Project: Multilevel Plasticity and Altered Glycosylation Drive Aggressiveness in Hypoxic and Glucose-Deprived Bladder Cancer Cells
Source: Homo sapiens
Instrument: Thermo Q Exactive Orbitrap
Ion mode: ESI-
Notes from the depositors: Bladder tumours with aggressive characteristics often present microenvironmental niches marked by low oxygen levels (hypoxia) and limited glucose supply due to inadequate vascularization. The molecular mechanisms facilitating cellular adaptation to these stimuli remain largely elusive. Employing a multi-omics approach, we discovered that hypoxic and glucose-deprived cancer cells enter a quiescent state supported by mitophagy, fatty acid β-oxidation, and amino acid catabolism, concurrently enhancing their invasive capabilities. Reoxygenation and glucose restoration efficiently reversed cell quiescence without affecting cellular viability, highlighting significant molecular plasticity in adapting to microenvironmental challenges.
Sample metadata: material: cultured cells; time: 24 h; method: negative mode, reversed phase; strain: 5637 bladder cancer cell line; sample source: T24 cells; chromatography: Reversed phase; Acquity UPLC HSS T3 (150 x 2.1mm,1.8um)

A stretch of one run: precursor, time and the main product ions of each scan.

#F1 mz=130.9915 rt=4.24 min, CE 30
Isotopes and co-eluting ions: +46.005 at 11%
peaks <- data.frame(moz = c(61.9872, 85.0647, 102.9879),
  height = c(999, 25, 76))

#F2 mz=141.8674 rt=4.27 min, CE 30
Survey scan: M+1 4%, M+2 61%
peaks <- data.frame(moz = c(51.9509, 123.9012, 141.8674),
  height = c(35, 368, 999))

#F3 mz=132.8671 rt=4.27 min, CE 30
peaks <- data.frame(moz = c(61.9420, 61.9871, 68.9946, 112.9847, 115.0031, 132.8671),
  height = c(14, 15, 171, 30, 38, 999))

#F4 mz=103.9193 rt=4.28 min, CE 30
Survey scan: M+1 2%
peaks <- data.frame(moz = c(55.6324, 57.0333, 82.7588, 87.1345, 87.9242, 92.6294, 103.9193),
  height = c(15, 18, 20, 20, 93, 23, 999))

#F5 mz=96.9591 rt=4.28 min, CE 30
peaks <- data.frame(moz = c(78.9579, 79.9562, 96.9591),
  height = c(340, 65, 999))

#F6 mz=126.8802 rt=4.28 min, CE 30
peaks <- data.frame(moz = c(123.1156, 126.8802),
  height = c(65, 999))

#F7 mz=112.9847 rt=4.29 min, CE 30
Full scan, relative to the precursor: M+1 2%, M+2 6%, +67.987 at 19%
peaks <- data.frame(moz = c(68.9945, 112.9845),
  height = c(999, 33))

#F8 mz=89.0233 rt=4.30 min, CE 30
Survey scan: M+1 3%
peaks <- data.frame(moz = c(53.1609, 60.1725, 65.1155, 89.0234),
  height = c(16, 22, 17, 999))

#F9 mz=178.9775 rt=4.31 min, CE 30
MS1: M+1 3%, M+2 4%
peaks <- data.frame(moz = c(90.9971, 104.9271, 134.9873, 178.9780),
  height = c(690, 85, 999, 88))

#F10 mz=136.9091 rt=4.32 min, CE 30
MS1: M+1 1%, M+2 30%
peaks <- data.frame(moz = c(92.9190, 93.0336, 97.9007, 108.0207),
  height = c(999, 200, 21, 53))

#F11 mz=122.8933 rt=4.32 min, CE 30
peaks <- data.frame(moz = c(78.9970, 87.9241, 94.9793, 94.9920, 95.0126, 122.8934),
  height = c(703, 195, 109, 225, 430, 999))

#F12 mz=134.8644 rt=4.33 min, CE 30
peaks <- data.frame(moz = c(72.8995, 90.9233, 90.9971, 134.8647),
  height = c(12, 31, 127, 999))

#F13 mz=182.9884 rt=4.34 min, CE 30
peaks <- data.frame(moz = c(57.9744, 68.9946, 94.9159, 112.9847, 123.0081, 138.9065, 138.9643, 153.0068, 154.9596),
  height = c(46, 578, 245, 999, 81, 87, 150, 56, 89))

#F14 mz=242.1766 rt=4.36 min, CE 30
peaks <- data.frame(moz = c(61.9872, 103.9193, 146.9604, 149.9126, 150.9147, 151.9147, 174.9562, 181.1595, 195.9061, 213.9170, 224.1661, 225.1497, 242.1768),
  height = c(131, 999, 76, 538, 42, 45, 58, 312, 332, 139, 41, 252, 504))

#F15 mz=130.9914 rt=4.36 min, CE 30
peaks <- data.frame(moz = c(61.9871, 102.9876),
  height = c(999, 56))

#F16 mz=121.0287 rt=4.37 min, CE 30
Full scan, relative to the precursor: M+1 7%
peaks <- data.frame(moz = c(57.8962, 61.9870, 93.0335, 121.0287),
  height = c(27, 43, 82, 999))

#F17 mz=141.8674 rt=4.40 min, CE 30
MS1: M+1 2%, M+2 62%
peaks <- data.frame(moz = c(92.9283, 123.9013, 130.1195, 141.8676),
  height = c(35, 335, 41, 999))

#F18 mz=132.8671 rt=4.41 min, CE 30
peaks <- data.frame(moz = c(60.9529, 63.9914, 68.9945, 112.9846, 115.0029, 132.8671),
  height = c(13, 12, 110, 49, 20, 999))

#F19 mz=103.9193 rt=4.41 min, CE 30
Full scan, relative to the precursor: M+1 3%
peaks <- data.frame(moz = c(53.2110, 54.6040, 61.9869, 62.5865, 67.5781, 75.2004, 87.9242, 96.3197, 99.3133, 103.9192),
  height = c(19, 22, 34, 20, 22, 19, 94, 24, 23, 999))

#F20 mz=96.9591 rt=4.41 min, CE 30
peaks <- data.frame(moz = c(78.9579, 79.9563, 96.9591),
  height = c(347, 48, 999))

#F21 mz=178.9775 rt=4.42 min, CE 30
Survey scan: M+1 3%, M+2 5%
peaks <- data.frame(moz = c(90.9971, 104.9270, 134.9873, 178.9775),
  height = c(666, 75, 999, 104))

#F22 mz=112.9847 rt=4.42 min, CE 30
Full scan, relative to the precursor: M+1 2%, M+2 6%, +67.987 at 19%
peaks <- data.frame(moz = c(68.9945, 112.9847),
  height = c(999, 35))

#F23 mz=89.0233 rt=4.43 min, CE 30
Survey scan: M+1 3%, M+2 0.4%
peaks <- data.frame(moz = c(54.2991, 55.8238, 89.0233),
  height = c(16, 17, 999))

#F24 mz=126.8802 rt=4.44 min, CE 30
peaks <- data.frame(moz = c(55.7038, 55.8016, 100.3977, 111.2416, 111.3515, 126.8802),
  height = c(45, 40, 51, 52, 47, 999))

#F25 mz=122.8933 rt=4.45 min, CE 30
peaks <- data.frame(moz = c(56.0798, 63.0037, 78.9125, 78.9970, 83.0408, 87.9241, 94.9920, 95.0126, 122.8934),
  height = c(64, 68, 68, 612, 70, 450, 175, 299, 999))

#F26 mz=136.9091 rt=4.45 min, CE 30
peaks <- data.frame(moz = c(87.9243, 92.9189, 93.0335, 108.0209),
  height = c(46, 999, 223, 57))

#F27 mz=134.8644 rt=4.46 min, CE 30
peaks <- data.frame(moz = c(52.0709, 90.9234, 90.9969, 91.9221, 104.9268, 134.8647),
  height = c(12, 59, 98, 16, 18, 999))

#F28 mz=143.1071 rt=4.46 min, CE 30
peaks <- data.frame(moz = c(79.9562, 98.1268, 125.8980, 143.1073),
  height = c(999, 46, 91, 794))

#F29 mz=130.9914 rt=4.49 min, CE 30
peaks <- data.frame(moz = c(61.9872, 102.9876),
  height = c(999, 74))

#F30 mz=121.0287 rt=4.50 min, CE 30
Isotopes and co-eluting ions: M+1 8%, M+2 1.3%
peaks <- data.frame(moz = c(59.0076, 61.9871, 82.9130, 93.0335, 121.0285),
  height = c(25, 32, 29, 166, 999))

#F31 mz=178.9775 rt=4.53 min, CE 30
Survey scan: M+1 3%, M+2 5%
peaks <- data.frame(moz = c(61.9871, 90.9971, 104.9271, 134.9873, 150.9534, 178.9776),
  height = c(27, 679, 93, 999, 29, 85))

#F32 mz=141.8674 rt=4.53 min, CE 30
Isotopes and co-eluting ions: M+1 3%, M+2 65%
peaks <- data.frame(moz = c(50.0182, 52.0104, 123.9014, 141.8673),
  height = c(36, 37, 421, 999))

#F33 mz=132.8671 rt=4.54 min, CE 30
peaks <- data.frame(moz = c(51.9955, 61.9870, 68.9946, 112.9849, 115.0029, 132.8671),
  height = c(11, 23, 168, 21, 17, 999))

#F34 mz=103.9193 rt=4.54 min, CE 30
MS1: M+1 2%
peaks <- data.frame(moz = c(53.8728, 54.7449, 65.4838, 87.9242, 91.2400, 103.9193),
  height = c(22, 19, 21, 95, 24, 999))

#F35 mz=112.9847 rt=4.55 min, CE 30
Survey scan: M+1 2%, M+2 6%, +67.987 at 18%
peaks <- data.frame(moz = c(68.9945, 112.9848),
  height = c(999, 27))

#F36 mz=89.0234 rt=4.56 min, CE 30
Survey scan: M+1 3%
peaks <- data.frame(moz = c(52.9505, 54.1612, 54.1719, 71.0127, 89.0233),
  height = c(17, 16, 13, 26, 999))

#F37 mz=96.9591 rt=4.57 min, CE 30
peaks <- data.frame(moz = c(78.9579, 79.9562, 96.9591),
  height = c(333, 44, 999))

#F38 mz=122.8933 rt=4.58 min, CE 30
peaks <- data.frame(moz = c(78.9970, 87.9240, 94.9920, 95.0127, 105.9352, 122.8932),
  height = c(650, 239, 181, 210, 138, 999))

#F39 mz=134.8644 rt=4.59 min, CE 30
peaks <- data.frame(moz = c(90.9234, 90.9970, 125.1662, 134.8646),
  height = c(33, 117, 18, 999))

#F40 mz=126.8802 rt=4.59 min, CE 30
peaks <- data.frame(moz = c(57.7616, 67.5661, 83.0492, 87.1501, 112.2440, 119.6621, 126.8803),
  height = c(60, 57, 83, 59, 60, 59, 999))

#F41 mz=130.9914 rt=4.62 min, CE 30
peaks <- data.frame(moz = c(61.9872, 102.9877),
  height = c(999, 83))

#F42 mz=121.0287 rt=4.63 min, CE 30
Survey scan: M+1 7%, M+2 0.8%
peaks <- data.frame(moz = c(61.9870, 93.0335, 109.0621, 121.0286),
  height = c(43, 207, 38, 999))

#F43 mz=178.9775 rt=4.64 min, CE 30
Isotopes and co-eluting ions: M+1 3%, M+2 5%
peaks <- data.frame(moz = c(61.9871, 90.9971, 104.9272, 134.9873, 178.9774),
  height = c(29, 658, 84, 999, 97))

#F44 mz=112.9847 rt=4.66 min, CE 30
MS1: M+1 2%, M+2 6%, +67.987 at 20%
peaks <- data.frame(moz = c(68.9946, 112.9845),
  height = c(999, 32))

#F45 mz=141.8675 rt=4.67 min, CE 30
peaks <- data.frame(moz = c(59.9325, 123.9015, 141.8675),
  height = c(36, 329, 999))

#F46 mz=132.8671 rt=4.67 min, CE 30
peaks <- data.frame(moz = c(61.9872, 68.9944, 87.1231, 102.9409, 132.8671),
  height = c(16, 94, 12, 17, 999))

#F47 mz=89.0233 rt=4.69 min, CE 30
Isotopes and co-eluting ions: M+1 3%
peaks <- data.frame(moz = c(59.8394, 63.8765, 71.0126, 74.4618, 87.0075, 89.0234),
  height = c(17, 21, 35, 20, 24, 999))

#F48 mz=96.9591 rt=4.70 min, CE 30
peaks <- data.frame(moz = c(78.9579, 79.9562, 96.9591),
  height = c(335, 52, 999))

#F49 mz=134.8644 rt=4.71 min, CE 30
peaks <- data.frame(moz = c(90.9236, 90.9970, 91.9220, 134.8647),
  height = c(24, 91, 19, 999))

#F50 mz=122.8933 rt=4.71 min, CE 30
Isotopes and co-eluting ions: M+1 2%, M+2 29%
peaks <- data.frame(moz = c(55.9627, 78.9968, 87.9242, 94.9920, 95.0128, 105.9350, 115.0928, 122.8934),
  height = c(99, 599, 139, 111, 369, 139, 96, 999))

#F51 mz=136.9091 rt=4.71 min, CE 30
peaks <- data.frame(moz = c(92.9190, 93.0337, 108.0207),
  height = c(999, 237, 53))

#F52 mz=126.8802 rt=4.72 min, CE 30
peaks <- data.frame(moz = c(58.0319, 70.9997, 83.0491, 104.9889, 126.8803),
  height = c(46, 47, 72, 47, 999))

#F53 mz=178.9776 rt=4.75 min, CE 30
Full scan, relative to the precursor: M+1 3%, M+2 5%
peaks <- data.frame(moz = c(90.9971, 104.9272, 134.9873, 150.9538, 178.9775),
  height = c(666, 97, 999, 28, 101))

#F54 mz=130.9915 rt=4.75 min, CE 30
peaks <- data.frame(moz = c(61.9872, 102.9876),
  height = c(999, 69))

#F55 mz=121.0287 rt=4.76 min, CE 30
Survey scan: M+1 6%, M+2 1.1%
peaks <- data.frame(moz = c(53.9491, 61.9871, 87.1193, 90.9562, 93.0337, 121.0286),
  height = c(28, 55, 32, 39, 175, 999))

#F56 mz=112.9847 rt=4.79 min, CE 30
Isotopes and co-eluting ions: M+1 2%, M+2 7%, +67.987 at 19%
peaks <- data.frame(moz = c(68.9946, 112.9847),
  height = c(999, 36))

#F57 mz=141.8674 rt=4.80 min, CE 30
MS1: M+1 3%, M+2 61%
peaks <- data.frame(moz = c(105.9213, 107.1366, 123.9009, 141.8676),
  height = c(37, 33, 321, 999))

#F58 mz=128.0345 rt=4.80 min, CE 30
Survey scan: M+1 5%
peaks <- data.frame(moz = c(59.0125, 83.0492, 109.9008, 128.0343),
  height = c(387, 716, 476, 999))

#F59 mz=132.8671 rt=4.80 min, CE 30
peaks <- data.frame(moz = c(67.9989, 68.9947, 82.0326, 112.9846, 115.0030, 118.9388, 132.8672),
  height = c(11, 104, 13, 30, 15, 17, 999))

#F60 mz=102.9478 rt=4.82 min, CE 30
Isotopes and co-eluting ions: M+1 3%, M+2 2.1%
peaks <- data.frame(moz = c(53.6185, 54.7307, 56.7958, 64.1395, 73.4628, 77.1251, 84.5573, 87.9242),
  height = c(78, 71, 71, 83, 102, 85, 87, 999))
